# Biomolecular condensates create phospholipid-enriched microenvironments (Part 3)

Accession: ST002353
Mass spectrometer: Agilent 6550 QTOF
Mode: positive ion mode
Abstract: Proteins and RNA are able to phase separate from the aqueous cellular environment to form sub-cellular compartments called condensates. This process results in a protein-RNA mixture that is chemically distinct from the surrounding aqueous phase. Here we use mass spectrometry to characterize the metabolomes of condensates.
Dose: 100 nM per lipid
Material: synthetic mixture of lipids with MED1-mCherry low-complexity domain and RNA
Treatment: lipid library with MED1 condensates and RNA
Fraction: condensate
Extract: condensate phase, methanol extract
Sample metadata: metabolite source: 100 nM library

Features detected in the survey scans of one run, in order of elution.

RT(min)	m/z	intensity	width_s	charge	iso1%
3.27	167.096	3.4e4	14	-	-
3.27	209.158	2.4e4	32	-	-
3.27	122.099	1.7e4	10	-	-
3.32	195.126	3.2e4	8	-	-
3.32	241.217	1.7e4	8	-	-
3.37	268.106	2.2e4	13	-	-
3.38	241.180	1.8e4	11	-	-
3.40	834.616	2.5e4	28	-	-
3.40	232.119	2.3e4	12	-	-
3.40	186.077	2.2e4	8	-	-
3.42	744.555	3.4e4	82	-	-
3.48	948.720	3.1e4	22	-	-
3.53	237.222	2.4e4	231	-	-
3.53	321.316	1.9e4	18	-	-
3.55	718.538	3.1e4	68	-	-
3.67	219.175	2.0e4	27	-	-
3.68	690.508	4.1e4	65	-	-
3.72	262.130	2.1e4	11	-	-
3.85	127.016	2.4e4	7	-	-
3.87	328.234	2.0e4	7	-	-
3.88	878.642	1.8e4	10	-	-
3.93	61.039	1.9e4	8	-	-
3.95	122.096	2.0e4	21	-	-
3.96	992.746	2.5e4	22	-	-
4.01	111.054	1.9e4	28	-	-
4.16	296.107	3.8e4	296	-	-
4.16	415.212	2.3e4	30	-	-
4.16	209.157	2.0e4	37	-	-
4.23	291.263	2.1e4	12	-	-
4.26	149.023	2.0e4	31	-	-
4.29	353.233	2.0e4	14	-	-
4.34	351.227	2.2e4	28	-	-
4.58	277.143	2.2e4	10	-	-
4.59	1036.772	2.2e4	19	-	-
4.66	122.096	1.9e4	12	-	-
4.74	415.212	2.0e4	7	-	-
4.84	209.156	1.9e4	19	-	-
4.84	291.263	1.8e4	22	-	-
4.87	774.590	1.9e4	11	-	-
5.11	183.077	2.5e4	15	-	-
5.25	472.276	4.0e4	20	-	-
5.25	1080.798	2.5e4	17	-	-
5.25	549.417	2.0e4	14	-	-
5.27	340.260	4.0e4	19	-	-
5.37	368.255	1.9e4	23	-	-
5.39	730.539	2.1e4	10	-	-
5.42	1010.628	1.7e4	9	-	-
5.47	982.598	2.6e4	16	-	-
5.49	704.523	3.1e4	19	-	-
5.67	368.255	1.8e4	7	-	-
5.68	208.170	3.0e4	314	-	-
5.78	1124.824	3.3e4	11	-	-
6.11	219.174	4.2e4	125	-	-
6.15	1168.850	2.7e4	10	-	-
6.31	579.428	2.8e4	10	2	65
6.41	268.133	3.6e4	7	-	-
6.41	502.171	3.0e4	5	-	-
6.48	130.159	1.9e4	14	-	-
6.54	368.255	1.8e4	27	-	-
6.61	302.197	1.8e4	9	-	-
6.63	317.056	1.9e4	10	-	-
6.66	601.441	3.5e4	13	2	65
6.73	275.175	2.2e4	62	-	-
6.84	282.207	1.8e4	12	-	-
6.97	623.454	3.5e4	11	2	66
7.02	249.108	3.9e4	38	-	-
7.14	233.114	1.8e4	15	-	-
7.17	609.145	3.8e4	21	-	-
7.19	901.237	3.8e4	24	-	-
7.29	645.467	3.4e4	12	2	73
7.42	368.255	1.6e4	12	-	-
7.44	139.122	1.5e4	9	-	-
7.49	120.081	1.8e4	5	-	-
7.54	190.090	2.5e4	122	-	-
7.55	667.480	3.4e4	11	2	70
7.59	372.078	1.9e4	64	-	-
7.59	125.107	1.9e4	36	-	-
7.62	182.081	2.4e4	8	-	-
7.75	427.389	2.5e4	9	-	-
7.77	236.169	1.3e4	6	-	-
7.79	188.091	1.6e4	7	-	-
7.80	689.493	2.8e4	11	2	66
7.80	331.054	2.0e4	59	-	-
7.83	613.340	1.2e4	4	-	-
7.87	629.153	3.1e4	63	-	-
7.87	176.094	2.7e4	12	-	-
7.87	272.080	2.3e4	8	-	-
7.88	399.358	4.1e4	11	-	-
7.88	138.091	2.9e4	129	-	-
7.88	253.133	1.7e4	6	-	-
7.88	323.136	1.6e4	12	-	-
7.88	270.157	1.1e4	4	-	-
7.90	275.111	1.9e4	9	-	-
7.92	725.522	4.1e4	13	2	94
7.92	150.059	2.8e4	9	-	-
7.93	408.275	2.3e4	23	-	-
7.95	86.096	2.5e4	8	-	-
7.95	456.296	1.7e4	6	-	-
7.97	442.281	2.0e4	7	-	-
7.98	127.073	3.2e4	12	-	-
7.98	250.144	1.2e4	12	-	-
8.03	188.075	1.4e4	58	-	-
8.07	226.181	1.2e4	13	-	-
8.08	116.107	2.7e4	53	-	-
8.08	711.507	2.0e4	7	2	72
8.08	393.057	1.4e4	32	-	-
8.13	144.066	2.5e4	18	-	-
8.16	86.096	2.4e4	9	-	-
8.16	442.282	1.9e4	7	-	-
8.16	456.296	1.8e4	5	-	-
8.18	747.535	2.8e4	13	2	86
8.18	192.123	2.0e4	8	-	-
8.20	425.287	2.5e4	43	-	-
8.21	167.080	1.3e4	16	-	-
8.21	164.092	9.5e3	13	-	-
8.23	657.366	1.4e4	9	-	-
8.27	240.232	1.3e4	5	-	-
8.30	309.172	1.8e4	83	-	-
8.30	188.090	1.6e4	66	-	-
8.30	229.118	1.4e4	9	-	-
8.31	314.183	1.7e4	9	-	-
8.31	153.063	1.7e4	67	-	-
8.31	733.519	1.2e4	7	-	-
8.31	261.144	1.1e4	7	-	-
8.31	276.190	9.9e3	11	-	-
8.33	295.209	3.7e4	8	-	-
8.33	319.137	1.7e4	7	-	-
8.33	200.129	1.0e4	6	-	-
8.35	332.184	3.3e4	28	-	-
8.35	168.102	1.6e4	87	-	-
8.35	359.184	1.5e4	10	-	-
8.35	338.233	1.4e4	85	-	-
8.35	376.211	1.3e4	13	-	-
8.35	324.216	1.2e4	76	-	-
8.35	176.103	9.8e3	8	-	-
8.38	780.460	3.0e4	12	1	41
8.38	200.053	1.2e4	6	-	-
8.38	790.632	1.2e4	8	-	-
8.40	391.019	2.8e4	33	-	-
8.40	214.033	2.5e4	7	-	-
8.40	276.195	1.2e4	10	-	-
8.41	192.051	4.1e4	10	-	-
8.41	679.512	2.5e4	10	1	45
8.41	111.090	1.2e4	55	-	-
8.43	415.212	2.1e4	106	-	-
8.43	769.548	2.0e4	12	2	76
8.43	146.045	1.5e4	8	-	-
8.46	812.547	3.0e4	12	1	49
8.46	213.149	1.4e4	78	-	-
8.46	111.053	1.4e4	66	-	-
8.48	271.186	1.3e4	8	-	-
8.50	431.069	1.4e4	10	-	-
8.53	302.197	3.6e4	133	-	-
8.53	192.123	2.7e4	9	-	-
8.53	134.081	1.9e4	18	-	-
8.53	241.181	1.6e4	78	-	-
8.53	257.211	1.2e4	60	-	-
8.55	209.154	3.1e4	118	-	-
8.55	420.332	2.8e4	128	-	-
8.55	173.056	2.7e4	14	-	-
8.55	222.120	2.3e4	101	-	-
8.55	181.121	1.2e4	48	-	-
8.55	922.010	1.1e4	46	-	-
8.55	308.279	1.0e4	45	-	-
8.56	229.144	1.1e4	59	-	-
8.56	585.430	1.0e4	45	-	-
8.58	314.271	7.7e3	43	-	-
8.60	199.169	1.5e4	90	-	-
8.60	663.454	1.0e4	47	-	-
8.60	152.071	9.2e3	44	-	-
8.60	341.270	9.2e3	44	-	-
8.60	432.241	8.7e3	45	-	-
8.61	255.194	1.6e4	84	-	-
8.61	236.165	1.5e4	86	-	-
8.61	171.138	1.4e4	71	-	-
8.61	250.987	1.3e4	37	-	-
8.61	271.226	1.2e4	63	-	-
8.61	285.172	9.1e3	43	-	-
8.61	198.151	8.4e3	42	-	-
8.61	337.063	7.1e3	8	-	-
8.63	338.342	2.6e4	81	-	-
8.63	792.628	2.2e4	60	1	64
8.63	249.221	2.1e4	89	-	-
8.63	267.124	1.5e4	69	-	-
8.63	276.192	1.3e4	13	-	-
8.63	224.165	1.1e4	59	-	-
8.63	200.129	1.1e4	45	-	-
8.63	303.269	1.1e4	49	-	-
8.63	95.085	1.0e4	44	-	-
8.63	303.199	8.7e3	44	-	-
8.63	349.346	8.3e3	28	-	-
8.63	171.111	7.9e3	26	-	-
8.63	251.130	7.8e3	6	-	-
8.64	261.085	3.6e4	11	-	-
8.64	162.004	3.3e4	11	-	-
8.64	238.144	3.0e4	70	-	-
8.64	121.051	2.5e4	105	-	-
8.64	307.300	2.5e4	90	-	-
8.64	428.266	2.2e4	8	-	-
8.64	277.251	2.1e4	95	-	-
8.64	269.247	2.1e4	98	-	-
8.64	252.240	2.1e4	93	-	-
8.64	227.163	1.9e4	88	-	-
8.64	196.169	1.9e4	74	-	-
8.64	342.227	1.8e4	86	-	-
8.64	442.280	1.8e4	10	-	-
8.64	297.241	1.7e4	78	-	-
8.64	267.159	1.5e4	86	-	-
8.64	285.241	1.4e4	67	-	-
8.64	271.192	1.2e4	42	-	-
8.64	282.279	1.2e4	47	-	-
8.64	89.035	1.2e4	46	-	-
8.64	207.066	1.1e4	47	-	-
8.64	284.294	1.1e4	46	-	-
8.64	279.269	1.0e4	45	-	-
8.64	427.281	8.3e3	7	-	-
8.64	167.080	8.2e3	8	-	-
8.64	339.339	8.2e3	41	-	-
8.64	372.241	8.1e3	37	-	-
8.64	286.239	7.9e3	40	-	-
8.64	240.205	7.7e3	19	-	-
8.64	102.127	7.1e3	31	-	-
8.64	191.073	6.9e3	9	-	-
8.66	292.191	3.1e4	87	-	-
8.66	241.216	2.2e4	103	-	-
8.66	394.259	2.1e4	11	1	38
8.66	354.230	2.0e4	88	-	-
8.66	195.137	1.6e4	76	-	-
8.66	72.080	1.5e4	8	-	-
8.66	313.273	1.5e4	68	-	-
8.66	289.251	1.4e4	71	-	-
8.66	265.180	1.3e4	69	-	-
8.66	297.278	1.2e4	60	-	-
8.66	261.241	1.1e4	48	-	-
8.66	199.135	1.0e4	46	-	-
8.66	243.161	9.8e3	42	-	-
8.66	236.130	9.3e3	45	-	-
8.66	701.394	8.6e3	4	-	-
8.66	421.335	7.3e3	41	-	-
8.66	280.162	6.9e3	38	-	-
8.68	263.235	3.0e4	102	-	-
8.68	89.070	2.2e4	102	-	-
8.68	255.232	2.0e4	93	-	-
8.68	149.060	1.8e4	88	-	-
8.68	166.061	1.6e4	11	-	-
8.68	265.252	1.5e4	73	-	-
8.68	219.173	1.5e4	69	-	-
8.68	357.240	1.3e4	16	-	-
8.68	280.190	1.2e4	65	-	-
8.68	792.063	1.0e4	11	2	63
8.68	223.170	9.9e3	17	-	-
8.68	269.174	9.8e3	44	-	-
8.68	247.226	8.9e3	38	-	-
8.68	317.283	7.9e3	40	-	-
8.68	261.221	7.6e3	39	-	-
8.68	166.093	6.9e3	9	-	-
8.68	300.255	6.9e3	29	-	-
8.68	363.361	6.5e3	5	-	-
8.70	824.486	1.6e4	12	-	-
8.70	256.263	1.1e4	47	-	-
8.70	346.010	9.3e3	41	-	-
8.70	219.063	8.4e3	16	-	-
8.70	196.135	7.8e3	38	-	-
8.70	239.199	7.6e3	37	-	-
8.70	267.229	7.3e3	40	-	-
8.70	278.209	6.9e3	38	-	-
8.71	209.189	2.0e4	100	-	-
8.71	217.083	1.6e4	36	-	-
8.71	283.264	1.3e4	69	-	-
8.71	141.065	8.8e3	46	-	-
8.71	216.159	6.9e3	36	-	-
8.71	336.328	6.2e3	34	-	-
8.73	278.182	1.4e4	64	-	-
8.73	791.563	1.3e4	14	1	52
8.73	239.125	1.2e4	24	-	-
8.73	283.197	9.0e3	12	-	-
8.73	421.262	7.5e3	9	-	-
8.73	327.078	6.6e3	40	-	-
8.74	358.211	2.1e4	7	-	-
8.74	146.045	1.8e4	14	-	-
8.74	269.211	1.7e4	89	-	-
8.74	246.171	9.2e3	43	-	-
8.74	58.064	8.8e3	22	-	-
8.74	195.109	8.4e3	44	-	-
8.74	363.166	8.3e3	7	-	-
8.74	342.060	8.3e3	13	-	-
8.76	167.089	1.5e4	10	-	-
8.76	235.130	1.0e4	47	-	-
8.76	275.237	9.8e3	44	-	-
8.76	256.128	8.1e3	37	-	-
8.76	156.079	7.9e3	35	-	-
8.76	580.131	6.1e3	5	-	-
8.76	235.204	6.0e3	33	-	-
8.78	370.255	1.5e4	87	-	-
8.78	109.101	8.3e3	41	-	-
8.78	115.049	6.8e3	22	-	-
8.78	278.259	6.6e3	34	-	-
8.78	228.162	6.2e3	29	-	-
8.79	208.121	3.2e4	13	-	-
8.79	227.200	2.5e4	108	1	26
8.79	206.079	2.3e4	26	-	-
8.79	222.148	1.9e4	71	-	-
8.79	167.092	1.6e4	8	-	-
8.79	167.107	1.3e4	48	-	-
8.79	228.232	1.1e4	47	-	-
8.79	386.255	8.7e3	40	-	-
8.79	232.154	8.0e3	40	-	-
8.79	221.189	7.6e3	40	-	-
8.79	270.171	6.7e3	31	-	-
8.79	281.209	6.2e3	35	-	-
8.79	363.361	6.2e3	29	-	-
8.81	281.137	1.1e4	30	-	-
8.81	355.319	7.7e3	40	-	-
8.81	192.102	5.8e3	27	-	-
8.83	226.075	2.2e4	10	-	-
8.83	229.179	9.0e3	42	-	-
8.83	299.161	8.6e3	39	-	-
8.83	197.118	7.7e3	38	-	-
8.83	612.093	7.1e3	6	-	-
8.83	279.230	6.5e3	38	-	-
8.83	342.303	6.4e3	32	-	-
8.83	634.076	5.5e3	5	-	-
8.83	207.136	5.2e3	8	-	-
8.84	148.060	3.5e4	21	-	-
8.84	323.185	1.6e4	85	-	-
8.84	426.288	8.7e3	40	-	-
8.84	292.225	6.5e3	26	-	-
8.84	207.099	5.7e3	12	-	-
8.84	284.226	5.0e3	26	-	-
8.86	114.066	2.5e4	19	-	-
8.86	353.233	2.2e4	103	-	-
8.86	410.219	2.0e4	15	1	27
8.86	163.076	1.5e4	49	-	-
8.86	285.207	1.4e4	72	-	-
8.86	202.180	1.3e4	12	-	-
8.86	273.208	8.7e3	24	-	-
8.86	263.125	8.2e3	24	-	-
8.86	444.225	8.1e3	13	-	-
8.86	212.166	7.5e3	39	-	-
8.86	148.096	7.3e3	20	-	-
8.86	309.279	6.6e3	35	-	-
8.86	171.076	5.4e3	11	-	-
8.88	426.213	2.7e4	13	1	29
8.88	215.067	2.2e4	9	-	-
8.88	299.223	1.2e4	63	-	-
8.88	176.103	1.1e4	48	-	-
8.88	185.153	1.1e4	50	-	-
8.88	212.022	7.6e3	10	-	-
8.88	254.144	6.6e3	36	-	-
8.88	330.262	6.5e3	11	-	-
8.88	244.192	6.4e3	29	-	-
8.88	458.239	5.3e3	6	-	-
8.89	313.236	1.6e4	83	1	33
8.89	359.184	9.1e3	37	-	-
8.89	172.097	7.2e3	35	-	-
8.89	42.032	6.4e3	10	-	-
8.89	289.141	6.0e3	17	-	-
8.89	137.061	5.6e3	23	-	-
8.91	267.195	1.3e4	72	-	-
8.91	224.209	1.3e4	64	-	-
8.91	287.229	1.3e4	45	-	-
8.91	376.212	9.6e3	35	-	-
8.91	111.043	8.3e3	10	-	-
8.91	355.289	8.2e3	41	-	-
8.91	281.175	7.7e3	39	-	-
8.91	210.154	7.2e3	22	-	-
8.91	258.208	6.4e3	26	-	-
8.91	194.154	5.7e3	28	-	-
8.91	392.286	5.1e3	15	-	-
8.93	149.023	3.1e4	119	-	-
8.93	215.128	1.2e4	54	-	-
8.93	191.104	1.2e4	67	-	-
8.93	153.093	9.1e3	42	-	-
8.93	363.244	5.8e3	11	-	-
8.93	308.220	5.5e3	28	-	-
8.93	297.206	5.5e3	19	-	-
8.93	183.138	5.1e3	25	-	-
8.93	337.063	4.9e3	9	-	-
8.94	183.075	2.0e4	13	-	-
8.94	371.318	1.3e4	63	-	-
8.94	327.253	1.2e4	66	-	-
8.94	194.100	1.2e4	19	-	-
8.94	259.197	1.1e4	50	-	-
8.94	238.224	1.0e4	48	-	-
8.94	194.115	8.9e3	22	-	-
8.94	252.126	8.5e3	24	-	-
8.94	247.130	6.0e3	28	-	-
8.94	265.143	5.6e3	20	-	-
8.94	272.190	4.9e3	23	-	-
8.96	219.099	3.7e4	44	-	-
8.96	183.077	1.9e4	13	-	-
8.96	313.195	1.8e4	70	-	-
8.96	283.225	1.7e4	86	-	-
8.96	327.208	1.5e4	68	-	-
8.96	307.200	1.4e4	80	-	-
8.96	396.240	1.3e4	11	-	-
8.96	334.172	1.3e4	42	-	-
8.96	74.059	1.1e4	11	-	-
8.96	327.289	1.0e4	46	-	-
8.96	243.195	1.0e4	50	-	-
